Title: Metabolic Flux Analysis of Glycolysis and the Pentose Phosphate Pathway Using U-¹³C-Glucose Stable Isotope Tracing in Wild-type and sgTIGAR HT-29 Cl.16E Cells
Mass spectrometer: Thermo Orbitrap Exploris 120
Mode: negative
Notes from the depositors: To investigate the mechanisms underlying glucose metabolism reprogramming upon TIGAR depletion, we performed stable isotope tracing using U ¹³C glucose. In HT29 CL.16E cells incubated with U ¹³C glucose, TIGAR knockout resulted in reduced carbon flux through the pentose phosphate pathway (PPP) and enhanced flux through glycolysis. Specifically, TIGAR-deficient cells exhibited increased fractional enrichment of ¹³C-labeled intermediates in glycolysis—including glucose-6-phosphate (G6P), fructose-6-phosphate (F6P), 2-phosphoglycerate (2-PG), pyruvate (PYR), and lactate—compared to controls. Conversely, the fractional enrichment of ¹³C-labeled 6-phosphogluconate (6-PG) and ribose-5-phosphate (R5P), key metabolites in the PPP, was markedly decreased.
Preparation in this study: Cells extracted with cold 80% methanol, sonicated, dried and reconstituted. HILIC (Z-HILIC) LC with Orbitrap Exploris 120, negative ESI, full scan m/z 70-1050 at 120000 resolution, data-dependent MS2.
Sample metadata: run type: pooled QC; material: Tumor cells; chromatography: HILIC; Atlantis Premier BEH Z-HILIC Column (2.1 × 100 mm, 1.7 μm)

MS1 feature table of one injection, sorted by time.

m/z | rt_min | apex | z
82.0172 | 2.52 | 3.6e4 | -
114.0309 | 2.52 | 3.6e4 | -
94.0177 | 2.52 | 3.4e4 | -
84.0819 | 2.52 | 2.9e4 | -
99.0201 | 2.52 | 2.3e4 | -
158.0824 | 2.52 | 2.1e4 | -
121.0156 | 2.53 | 2.8e5 | -
145.0267 | 2.53 | 2.7e5 | -
128.0353 | 2.53 | 1.7e5 | -
92.0128 | 2.53 | 1.6e5 | -
134.0108 | 2.53 | 1.2e5 | -
112.9993 | 2.53 | 1.1e5 | -
123.9022 | 2.53 | 9.7e4 | -
145.0389 | 2.53 | 6.2e4 | -
133.0396 | 2.53 | 6.0e4 | -
127.9895 | 2.53 | 5.9e4 | -
131.0238 | 2.53 | 5.2e4 | -
155.0099 | 2.53 | 4.1e4 | -
100.9461 | 2.53 | 3.8e4 | -
110.0361 | 2.53 | 3.5e4 | -
76.9700 | 2.53 | 3.2e4 | -
95.0363 | 2.53 | 2.8e4 | -
83.0125 | 2.53 | 2.7e4 | -
76.0067 | 2.53 | 2.6e4 | -
108.0203 | 2.53 | 2.4e4 | -
115.0039 | 2.53 | 2.4e4 | -
118.0159 | 2.54 | 2.6e5 | -
119.0237 | 2.54 | 2.0e5 | -
112.0152 | 2.54 | 2.0e5 | -
109.0155 | 2.54 | 1.8e5 | -
108.0315 | 2.54 | 1.3e5 | -
122.9756 | 2.54 | 1.1e5 | -
106.0284 | 2.54 | 1.1e5 | -
90.0097 | 2.54 | 1.1e5 | -
116.0506 | 2.54 | 8.2e4 | -
134.0348 | 2.54 | 7.4e4 | -
119.0366 | 2.54 | 7.2e4 | -
122.0345 | 2.54 | 6.8e4 | -
107.0125 | 2.54 | 6.2e4 | -
133.0269 | 2.54 | 4.7e4 | -
94.0047 | 2.54 | 3.9e4 | -
99.9941 | 2.54 | 3.8e4 | -
123.0312 | 2.54 | 3.5e4 | -
97.0393 | 2.54 | 2.2e4 | -
88.0404 | 2.54 | 2.6e5 | -
114.0561 | 2.54 | 1.8e5 | -
102.0195 | 2.54 | 1.1e5 | -
117.9286 | 2.54 | 8.3e4 | -
103.0175 | 2.54 | 7.9e4 | -
134.0236 | 2.54 | 4.8e4 | -
147.0312 | 2.54 | 3.7e4 | -
156.0188 | 2.54 | 3.6e4 | -
147.9632 | 2.54 | 2.6e4 | -
91.0176 | 2.54 | 2.2e4 | -
74.0247 | 2.55 | 1.4e5 | -
130.0984 | 2.55 | 1.4e5 | -
98.9491 | 2.55 | 9.9e4 | -
85.9996 | 2.55 | 8.1e4 | -
75.0088 | 2.55 | 6.0e4 | -
116.0254 | 2.55 | 3.2e4 | -
146.0459 | 2.56 | 1.6e5 | -
109.0409 | 2.56 | 2.4e4 | -
136.8915 | 2.57 | 1.3e5 | -
71.0139 | 2.57 | 6.4e4 | -
135.8948 | 2.57 | 4.6e4 | -
144.0455 | 2.57 | 3.5e4 | -
83.0251 | 2.59 | 1.2e5 | -
158.9389 | 2.59 | 1.1e5 | -
101.0608 | 2.59 | 7.9e4 | -
87.0563 | 2.59 | 7.6e4 | -
112.9856 | 2.59 | 2.6e5 | -
98.9490 | 2.59 | 9.3e4 | -
72.9931 | 2.59 | 9.3e4 | -
73.0295 | 2.60 | 1.5e5 | -
99.9258 | 2.60 | 9.1e4 | -
112.9225 | 2.60 | 5.7e4 | -
128.0357 | 2.61 | 1.4e5 | -
98.0247 | 2.61 | 7.7e4 | 1
72.9931 | 2.62 | 1.0e5 | -
84.0091 | 2.62 | 1.6e5 | 1
98.0248 | 2.63 | 1.0e5 | 1
88.0404 | 2.64 | 2.5e5 | -
118.0159 | 2.64 | 1.2e5 | -
70.0298 | 2.64 | 3.7e4 | -
86.0247 | 2.64 | 3.4e4 | -
72.0091 | 2.64 | 2.4e4 | -
97.0295 | 2.64 | 2.1e4 | -
112.9856 | 2.64 | 2.5e5 | -
84.0091 | 2.64 | 2.1e5 | 1
97.0408 | 2.64 | 1.5e5 | 1
73.0407 | 2.64 | 4.0e4 | -
72.9931 | 2.65 | 1.3e5 | -
153.0669 | 2.65 | 1.1e5 | 1
143.9156 | 2.65 | 7.0e4 | -
129.0563 | 2.65 | 5.7e4 | -
88.0404 | 2.66 | 2.7e5 | -
92.0254 | 2.66 | 1.1e5 | -
96.0203 | 2.67 | 2.1e5 | -
83.0251 | 2.67 | 9.7e4 | -
80.0016 | 2.67 | 1.9e5 | -
